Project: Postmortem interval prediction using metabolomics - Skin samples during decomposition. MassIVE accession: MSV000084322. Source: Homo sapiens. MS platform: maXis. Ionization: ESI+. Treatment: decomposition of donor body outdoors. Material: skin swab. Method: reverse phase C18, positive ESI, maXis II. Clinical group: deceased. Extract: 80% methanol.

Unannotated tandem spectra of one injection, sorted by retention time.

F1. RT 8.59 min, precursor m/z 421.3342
111.0781 80
139.0719 130
149.0982 154
151.1504 126
157.1100 111
173.1384 72
175.1481 117
180.9831 240
189.1623 124
191.1753 76
194.1459 139
200.1184 105
203.1464 131
204.0193 89
204.1337 83
207.1782 111
214.1721 72
215.1798 192
217.1511 414
218.1354 118
221.1576 76
227.1848 74
227.8399 120
239.1075 92
240.1591 120
248.1821 85
253.1681 92
257.1975 113
285.2047 80
307.2167 137
311.1168 91
349.1779 92
388.3778 85
404.3778 72
419.3240 192
421.3372 999

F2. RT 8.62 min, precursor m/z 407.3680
99.0913 516
111.1009 999
111.1256 516
130.0570 612
134.1072 526
147.1155 870
163.1413 387
171.1217 687
175.1539 924
191.1789 902
192.1756 537
201.1744 419
203.1733 677
204.1767 559
205.1804 559
213.1527 612
217.1267 687
229.1864 462
233.2096 516
251.2025 548
251.2741 419
255.1737 559
255.2186 462
259.2357 537
267.1254 387
269.1935 494
291.3089 559
311.2292 763
325.2677 397
326.3100 741
365.1443 720
388.2444 440
389.1970 387
390.3524 387
405.3114 537
405.4124 397

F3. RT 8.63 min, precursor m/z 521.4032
109.0435 94
131.0712 101
152.1535 105
157.1197 103
166.0912 87
193.0912 124
211.1796 126
263.2394 63
267.2247 79
270.2812 122
300.2231 121
306.8379 84
315.6652 61
319.2189 240
320.1691 65
321.2003 89
329.2917 58
334.3242 75
336.9911 54
337.0858 63
337.1172 63
368.2432 77
368.3289 77
371.1116 63
403.2111 79
410.2227 68
434.3420 59
449.3723 79
461.3017 84
473.2107 68
477.3120 68
479.2949 103
502.3664 75
505.4282 56
519.3995 999
519.5418 79

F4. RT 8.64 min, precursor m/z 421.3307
98.1133 56
98.9907 28
121.0966 43
123.1084 60
133.0942 31
162.9832 24
178.0834 33
180.9798 91
181.0372 19
189.1585 47
219.1805 30
223.1476 54
243.1859 39
245.1892 40
265.1919 46
268.1601 46
295.1270 24
311.1327 59
327.2586 46
339.2783 29
381.0023 33
405.3670 26
406.3484 31
419.2267 39
419.3329 44
421.3253 999

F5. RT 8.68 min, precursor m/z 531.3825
79.0203 106
109.0537 87
123.1212 120
163.1503 80
170.9630 77
171.1211 39
185.1036 49
185.1151 85
193.0931 103
211.1270 59
219.1250 67
229.2125 74
235.1379 56
241.7442 47
261.1105 105
261.1530 92
262.1495 52
265.0837 206
277.2309 52
293.1371 70
300.3027 57
329.1475 92
359.2594 77
360.3419 52
371.0770 84
380.2851 46
391.2076 180
401.3097 43
405.2417 121
411.3677 85
511.3960 46
515.2556 57
529.3485 172
529.4052 79
529.4617 47
531.3826 999

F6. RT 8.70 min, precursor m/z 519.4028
101.0949 103
175.9953 128
176.0194 106
179.1057 92
197.0011 287
198.0054 50
243.1163 99
252.2009 64
261.1280 50
261.1622 52
262.1300 87
275.2036 64
280.1571 61
290.2068 61
305.8145 64
307.1461 92
319.2179 73
325.2057 100
337.1573 417
339.3426 73
348.8602 74
360.2642 67
375.3289 90
389.2739 77
395.3674 50
400.2698 58
403.3157 55
477.3097 999
477.3980 51
478.2478 99
478.3192 198
479.3039 83
517.3195 114
517.3564 122
517.3948 122
519.3951 520

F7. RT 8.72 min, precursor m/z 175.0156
128.1031 175
175.0180 999

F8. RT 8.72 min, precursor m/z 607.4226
97.0408 158
161.0960 230
169.0682 181
176.0942 133
181.0882 139
201.1401 158
211.0950 207
231.1983 142
236.1990 168
243.1836 239
244.2207 213
271.2032 197
276.1909 213
295.1386 158
309.2115 210
309.2650 168
325.2000 165
333.2901 181
340.2890 175
353.2677 249
366.1397 191
367.3277 168
411.3293 142
421.2837 197
423.3674 999
436.3925 165
493.3643 220
561.5060 158
591.5510 207
604.3890 158
604.5005 284
605.3718 294
605.4285 734
605.4808 466
605.5330 200
607.4252 896

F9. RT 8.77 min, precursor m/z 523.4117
89.0574 43
98.9827 147
125.0049 44
132.1407 50
145.1216 324
146.1247 42
169.0277 81
186.1237 49
187.0339 197
195.1293 50
229.1135 50
236.1339 86
239.1491 37
243.0291 50
243.1012 999
244.1155 123
245.0967 53
254.2147 37
281.0625 37
293.1992 45
325.2030 36
365.1263 36
383.1868 114
383.2556 657
384.1209 44
384.2026 37
384.2668 357
394.3126 56
406.7967 40
447.4237 35
506.4652 37
507.4730 36
520.4200 69
521.3242 43
521.3657 93
523.4158 935

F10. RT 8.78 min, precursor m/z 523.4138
89.0593 62
94.0448 33
98.9837 30
129.0343 48
132.1053 36
145.0874 33
145.1234 198
146.1293 35
163.1445 27
169.0213 33
171.1351 45
177.1331 29
183.0709 29
183.1617 27
186.9737 30
187.0388 217
195.0990 31
223.1328 30
243.1012 533
244.0784 34
244.1081 107
253.1735 37
257.1588 33
314.3106 30
337.1118 27
383.1692 40
383.2556 532
384.2582 125
385.2604 43
466.3489 38
479.3266 29
504.4937 34
521.3486 40
521.3848 43
521.4604 38
523.4149 999

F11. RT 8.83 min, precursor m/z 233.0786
111.5899 74
233.0768 999

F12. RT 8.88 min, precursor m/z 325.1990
135.0565 73
135.1116 84
196.1787 86
259.8996 94
279.8927 139
323.1274 81
323.2193 52
325.1955 999
